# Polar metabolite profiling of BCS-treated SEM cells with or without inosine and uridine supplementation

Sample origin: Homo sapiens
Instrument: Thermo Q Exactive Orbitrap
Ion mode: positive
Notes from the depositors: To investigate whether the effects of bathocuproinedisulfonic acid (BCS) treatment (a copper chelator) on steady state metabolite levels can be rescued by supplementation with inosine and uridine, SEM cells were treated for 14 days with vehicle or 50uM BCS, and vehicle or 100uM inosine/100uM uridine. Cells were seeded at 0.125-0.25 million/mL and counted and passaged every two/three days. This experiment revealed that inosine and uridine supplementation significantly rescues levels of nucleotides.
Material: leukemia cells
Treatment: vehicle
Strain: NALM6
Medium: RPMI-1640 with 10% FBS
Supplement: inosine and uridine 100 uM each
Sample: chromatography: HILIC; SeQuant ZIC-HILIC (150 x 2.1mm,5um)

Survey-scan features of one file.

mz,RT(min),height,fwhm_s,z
251.000,0.95,7.2e4,91,-
277.179,0.95,6.5e4,55,-
648.404,0.95,6.2e4,83,-
436.341,0.95,5.8e4,13,-
651.471,0.95,5.5e4,19,-
71.086,0.95,5.4e4,13,-
173.137,0.95,4.5e4,6,-
184.133,0.97,7.4e4,95,-
88.112,0.97,6.9e4,82,-
89.060,0.97,5.5e4,20,-
774.598,0.97,5.3e4,12,-
326.253,0.99,6.3e4,42,-
285.205,0.99,5.5e4,31,-
200.128,1.01,7.8e4,74,-
619.525,1.01,7.5e4,83,-
735.571,1.01,5.7e4,23,-
184.073,1.01,5.5e4,18,-
135.102,1.03,9.6e4,102,-
383.217,1.03,6.9e4,64,-
243.206,1.03,5.6e4,16,-
449.337,1.03,5.4e4,13,-
117.102,1.03,4.8e4,8,-
167.081,1.03,4.7e4,5,-
720.587,1.05,5.2e4,7,-
548.228,1.05,4.7e4,12,-
392.312,1.07,4.8e4,7,-
223.096,1.09,6.4e4,28,-
298.127,1.09,5.1e4,18,-
338.157,1.09,5.1e4,38,-
142.086,1.11,8.1e4,97,-
173.201,1.11,6.5e4,67,-
194.162,1.11,5.6e4,10,-
71.085,1.11,5.6e4,8,-
158.081,1.11,5.2e4,24,-
225.148,1.13,5.5e4,10,-
165.018,1.15,6.2e4,79,-
165.127,1.15,5.3e4,28,-
489.361,1.17,6.9e4,56,-
294.206,1.17,6.2e4,29,-
171.102,1.17,6.0e4,28,-
312.253,1.17,5.9e4,14,-
288.253,1.17,5.9e4,17,-
169.133,1.17,5.5e4,31,-
343.154,1.17,5.3e4,30,-
172.170,1.17,5.2e4,25,-
85.076,1.19,4.5e5,6,-
103.087,1.19,1.4e5,7,-
283.175,1.19,1.1e5,90,-
252.158,1.19,5.3e4,34,-
354.227,1.19,4.8e4,25,-
167.034,1.19,4.6e4,7,-
844.434,1.21,8.0e4,80,-
188.128,1.21,7.7e4,90,-
215.183,1.21,6.3e4,71,-
299.258,1.21,5.9e4,43,-
151.112,1.21,5.1e4,14,-
98.984,1.21,4.8e4,10,-
167.107,1.23,7.5e4,93,-
434.311,1.23,7.2e4,44,-
658.508,1.23,6.5e4,46,-
193.122,1.23,5.9e4,37,-
211.133,1.23,5.9e4,8,-
196.126,1.23,5.8e4,26,-
169.122,1.23,4.9e4,25,-
278.247,1.25,2.9e5,55,1
300.201,1.25,1.4e5,87,-
156.102,1.25,1.0e5,98,-
445.177,1.25,7.7e4,83,-
751.408,1.25,6.9e4,25,-
194.154,1.25,6.1e4,18,-
329.153,1.25,6.0e4,26,-
747.571,1.25,5.1e4,22,-
150.112,1.27,8.3e4,66,-
368.263,1.27,8.2e4,95,-
115.075,1.27,6.5e4,68,-
227.175,1.27,6.1e4,8,-
156.077,1.27,5.6e4,34,-
125.096,1.27,5.5e4,58,-
212.201,1.27,5.4e4,16,-
845.437,1.27,4.6e4,22,-
101.060,1.29,6.1e4,73,-
198.113,1.29,5.3e4,52,-
477.369,1.29,4.9e4,12,-
301.089,1.31,6.1e4,34,-
556.441,1.31,5.8e4,19,-
254.121,1.31,5.6e4,19,-
162.091,1.31,5.2e4,34,-
763.599,1.31,4.9e4,11,-
299.161,1.33,4.9e4,7,-
139.075,1.35,6.8e4,46,-
283.190,1.35,5.7e4,48,-
440.943,1.35,5.5e4,65,-
415.211,1.35,5.4e4,5,-
240.143,1.35,5.1e4,16,-
179.107,1.35,5.1e4,25,-
548.229,1.35,5.0e4,11,-
384.295,1.37,1.2e5,86,-
156.081,1.37,6.9e4,32,-
273.253,1.37,6.7e4,18,-
294.227,1.37,6.6e4,29,-
297.242,1.37,6.5e4,32,-
245.138,1.37,5.2e4,19,-
432.280,1.39,1.4e5,25,-
388.253,1.39,1.3e5,62,-
476.306,1.39,9.7e4,34,-
267.195,1.39,8.0e4,96,-
343.187,1.39,6.6e4,79,-
398.178,1.39,6.3e4,47,-
437.373,1.39,5.6e4,23,-
214.144,1.39,4.9e4,13,-
177.127,1.39,4.8e4,11,-
284.082,1.39,4.5e4,8,-
377.325,1.41,5.9e4,41,-
110.071,1.43,5.6e4,10,-
114.066,1.43,5.1e4,6,-
221.017,1.43,4.7e4,6,-
123.040,1.45,8.3e4,95,-
343.295,1.45,7.5e4,68,-
648.506,1.45,5.4e4,26,-
306.300,1.45,5.4e4,52,-
255.159,1.45,4.6e4,19,-
344.227,1.47,1.2e5,54,-
175.090,1.47,5.4e4,11,-
237.169,1.49,8.7e4,95,-
445.978,1.49,7.2e4,71,-
752.404,1.49,5.2e4,12,-
171.102,1.49,5.1e4,10,-
228.123,1.49,4.8e4,8,-
98.071,1.51,2.7e5,5,-
172.097,1.51,6.4e4,67,-
154.086,1.51,6.3e4,53,-
243.206,1.51,5.5e4,19,-
436.342,1.51,5.0e4,19,-
260.185,1.55,7.8e4,82,-
139.112,1.55,7.0e4,40,-
152.071,1.55,6.5e4,52,-
194.154,1.55,6.4e4,18,-
170.081,1.55,5.9e4,41,-
768.552,1.55,5.6e4,11,-
312.253,1.55,5.1e4,8,-
374.362,1.57,5.4e4,8,-
249.185,1.57,4.9e4,17,-
165.127,1.57,4.7e4,11,-
152.107,1.57,4.7e4,10,-
171.047,1.59,4.5e4,8,-
295.154,1.61,7.0e4,77,-
179.143,1.61,6.4e4,30,-
253.216,1.61,6.2e4,77,-
212.201,1.61,5.7e4,12,-
141.091,1.63,6.7e4,25,-
164.067,1.63,6.7e4,80,-
445.335,1.63,6.0e4,13,-
270.115,1.63,5.9e4,38,-
88.021,1.63,5.2e4,11,-
125.096,1.63,5.0e4,7,-
196.126,1.63,4.9e4,11,-
98.071,1.65,6.7e5,4,-
81.045,1.65,1.6e5,36,-
256.175,1.65,1.3e5,92,-
152.034,1.65,9.2e4,92,-
99.055,1.65,7.9e4,46,-
377.325,1.65,5.9e4,6,-
376.318,1.65,5.7e4,28,-
89.060,1.65,5.4e4,10,-
299.161,1.65,5.1e4,12,-
246.242,1.65,5.0e4,11,-
188.092,1.65,4.7e4,11,-
392.313,1.65,4.5e4,10,-
103.087,1.67,5.9e5,6,-
119.082,1.67,3.4e5,6,-
101.071,1.67,3.3e5,12,-
122.071,1.67,1.6e5,17,-
126.103,1.67,1.3e5,10,-
154.990,1.67,1.1e5,23,-
87.055,1.67,1.0e5,10,-
113.071,1.67,6.5e4,7,-
237.164,1.67,6.4e4,23,-
448.363,1.67,6.3e4,20,-
188.176,1.67,5.3e4,16,-
522.252,1.69,8.8e4,78,-
223.096,1.69,5.4e4,7,-
140.082,1.71,2.2e5,10,-
131.162,1.71,1.5e5,77,-
328.295,1.71,1.2e5,47,-
156.077,1.71,1.2e5,5,-
137.082,1.71,1.1e5,11,-
565.566,1.71,7.9e4,91,-
138.066,1.71,7.4e4,19,-
127.050,1.71,7.3e4,23,-
191.164,1.71,6.5e4,7,-
257.222,1.71,6.3e4,7,-
114.066,1.71,6.1e4,6,-
75.055,1.71,5.9e4,12,-
386.326,1.71,4.6e4,8,-
123.092,1.73,1.4e5,99,-
123.080,1.75,1.3e5,8,-
254.084,1.75,1.0e5,86,-
219.057,1.77,1.3e5,85,-
614.571,1.79,1.4e5,18,-
767.567,1.79,1.4e5,5,-
385.273,1.81,3.9e5,9,-
847.078,1.85,7.1e5,10,-
902.571,1.85,6.8e5,14,-
634.428,1.85,4.1e5,7,-
767.023,1.87,8.1e5,6,-
839.557,1.87,7.0e5,17,-
824.564,1.87,6.8e5,14,2
664.115,1.87,5.1e5,6,-
339.289,1.89,9.2e5,18,-
810.549,1.89,9.1e5,11,2
749.527,1.89,7.6e5,32,-
789.036,1.89,7.6e5,13,-
898.601,1.89,7.1e5,10,2
658.291,1.89,6.9e5,8,-
601.403,1.89,6.6e5,11,-
883.106,1.89,6.1e5,6,-
629.432,1.89,5.5e5,8,-
673.458,1.89,5.4e5,9,-
661.759,1.89,5.3e5,12,-
625.518,1.89,4.6e5,8,-
902.394,1.89,4.6e5,9,-
853.094,1.89,4.5e5,6,-
740.000,1.89,4.4e5,8,-
761.515,1.91,9.7e5,18,2
612.401,1.91,7.9e5,8,-
791.521,1.91,7.9e5,9,2
597.727,1.91,7.5e5,15,3
627.077,1.91,7.3e5,3,3
703.470,1.91,7.0e5,10,-
846.576,1.91,6.9e5,10,1
553.701,1.91,6.1e5,10,-
891.104,1.91,6.1e5,13,2
781.039,1.91,5.5e5,8,-
832.556,1.91,5.2e5,8,2
619.753,1.91,5.2e5,8,-
654.331,1.91,4.9e5,7,-
860.592,1.91,4.3e5,8,2
920.612,1.92,8.5e5,18,-
805.536,1.92,8.4e5,11,2
802.551,1.92,7.6e5,9,2
634.764,1.92,5.9e5,8,-
649.105,1.92,5.9e5,9,3
592.396,1.92,5.7e5,7,-
647.754,1.92,5.3e5,5,-
460.293,1.92,5.1e5,8,-
912.617,1.92,4.9e5,9,1
831.035,1.94,9.1e5,14,-
468.818,1.94,8.8e5,25,-
342.191,1.94,8.2e5,19,-
676.301,1.94,8.1e5,13,-
740.522,1.94,7.9e5,36,-
661.924,1.94,6.8e5,24,2
866.563,1.94,6.7e5,8,-
769.509,1.94,6.6e5,7,2
555.020,1.94,6.5e5,8,-
840.566,1.94,6.4e5,15,-
692.437,1.94,5.6e5,9,-
716.522,1.94,5.1e5,9,-
875.109,1.94,4.5e5,8,-
645.428,1.96,8.9e5,15,-
747.498,1.96,8.9e5,13,2
603.534,1.96,8.9e5,28,-
880.588,1.96,8.8e5,26,-
125.000,1.96,8.2e5,26,-
827.550,1.96,7.7e5,13,-
568.376,1.96,7.6e5,11,-
849.562,1.96,7.1e5,11,-
888.074,1.96,6.3e5,14,2
821.622,1.96,5.8e5,19,-
87.175,1.96,5.7e5,16,-
623.417,1.96,5.6e5,6,-
530.351,1.96,5.5e5,15,-
939.595,1.96,5.4e5,7,2
871.574,1.96,5.4e5,8,-
492.346,1.96,5.0e5,6,-
917.582,1.98,9.6e5,24,-
629.549,1.98,8.5e5,15,-
823.511,1.98,8.3e5,17,2
698.956,1.98,8.2e5,25,-
583.051,1.98,8.2e5,11,-
667.944,1.98,8.2e5,14,-
813.540,1.98,8.0e5,20,2
862.534,1.98,7.7e5,10,-
800.613,1.98,7.6e5,24,-
783.524,1.98,7.4e5,10,-
865.556,1.98,7.0e5,26,-
816.566,1.98,6.7e5,18,-
836.049,1.98,6.7e5,13,-
717.485,1.98,6.5e5,10,-
556.871,1.98,6.3e5,21,-
878.604,1.98,6.3e5,17,-
794.506,1.98,5.8e5,7,-
838.028,1.98,4.7e5,6,-
774.483,2.00,9.4e5,16,-
868.038,2.00,9.3e5,13,-
462.966,2.00,9.3e5,22,-
692.557,2.00,9.1e5,25,-
818.509,2.00,9.0e5,16,-
639.410,2.00,8.8e5,15,2
647.084,2.00,8.7e5,24,-
754.534,2.00,7.3e5,11,-
578.382,2.00,7.1e5,22,-
776.553,2.00,7.0e5,44,-
720.550,2.00,7.0e5,13,-
798.598,2.00,6.9e5,23,-
858.571,2.00,6.9e5,8,-
846.536,2.00,6.9e5,7,-
84.396,2.00,6.8e5,22,-
731.605,2.00,6.5e5,17,-
633.077,2.00,6.3e5,14,-
617.396,2.00,6.1e5,14,-
816.643,2.00,6.0e5,9,-
448.319,2.00,5.9e5,9,-
84.731,2.00,5.1e5,7,-
574.710,2.00,4.8e5,10,-
602.409,2.00,4.5e5,13,-
78.174,2.02,9.4e5,16,-
587.387,2.02,9.2e5,30,-
815.515,2.02,8.8e5,15,2
742.536,2.02,8.4e5,13,-
678.505,2.02,7.6e5,14,-
87.734,2.02,7.0e5,22,-
818.607,2.02,7.0e5,26,-
815.557,2.02,6.7e5,14,-
638.571,2.02,6.4e5,14,-
796.582,2.02,5.9e5,11,-
787.664,2.02,5.5e5,10,-
859.538,2.02,4.8e5,13,-
907.607,2.02,4.6e5,16,-
556.369,2.04,9.3e5,24,-
730.458,2.04,9.2e5,19,-
753.560,2.04,9.0e5,40,-
426.305,2.04,8.7e5,19,-
686.431,2.04,8.3e5,13,-
896.572,2.04,7.9e5,22,-
767.538,2.04,7.9e5,32,-
822.633,2.04,7.7e5,19,-
352.160,2.04,7.7e5,18,-
781.555,2.04,7.3e5,31,-
812.544,2.04,7.3e5,25,-
647.909,2.04,7.2e5,16,-
778.570,2.04,6.7e5,17,-
853.048,2.04,6.5e5,15,-
470.332,2.04,6.3e5,22,-
82.955,2.04,5.5e5,8,-
614.446,2.06,9.0e5,22,-
675.541,2.06,8.4e5,23,-
509.815,2.06,8.2e5,13,-
84.507,2.06,8.1e5,39,-
689.557,2.06,6.7e5,22,-
457.303,2.06,6.6e5,18,-
838.626,2.06,6.6e5,18,-
254.211,2.06,6.3e5,14,-
572.355,2.06,6.3e5,21,-
557.680,2.08,8.6e5,23,-
531.325,2.08,7.9e5,22,-
612.555,2.08,7.4e5,55,-
445.288,2.08,7.3e5,16,-
277.200,2.08,6.0e5,26,-
426.014,2.08,5.8e5,13,-
601.038,2.10,6.7e5,19,3
956.561,2.12,9.1e5,18,-
315.122,2.12,7.6e5,17,-
482.324,2.12,5.5e5,13,-
754.570,2.12,5.2e5,10,-
739.951,2.13,9.4e5,19,-
761.963,2.13,8.7e5,19,-
828.516,2.13,8.7e5,17,-
435.315,2.13,7.3e5,22,-
379.750,2.13,6.6e5,14,-
74.711,2.13,6.5e5,17,-
502.041,2.13,6.2e5,25,-
72.265,2.13,6.0e5,18,-
331.001,2.13,5.2e5,7,-
348.722,2.15,7.9e5,7,-
335.222,2.15,6.6e5,20,-
367.268,2.15,6.1e5,17,-
332.149,2.15,5.6e5,15,-
81.825,2.15,5.2e5,10,-
827.501,2.17,9.0e5,18,-
519.321,2.17,8.0e5,22,-
387.192,2.17,7.3e5,11,-
76.933,2.17,6.3e5,15,-
615.712,2.17,6.0e5,11,-
225.196,2.17,5.8e5,20,-
77.157,2.17,5.3e5,17,-
227.164,2.17,5.3e5,20,-
209.154,2.17,4.9e5,41,-
452.278,2.19,8.5e5,17,2
370.279,2.19,8.1e5,21,-
412.746,2.19,7.1e5,15,-
72.041,2.21,7.6e5,16,-
181.159,2.21,4.1e5,13,-
586.697,2.23,9.1e5,25,-
333.207,2.23,7.0e5,17,-
563.847,2.23,5.8e5,11,-
430.265,2.25,8.1e5,10,-
255.185,2.25,7.6e5,21,-
371.326,2.25,7.1e5,16,-
205.086,2.25,5.2e5,52,-
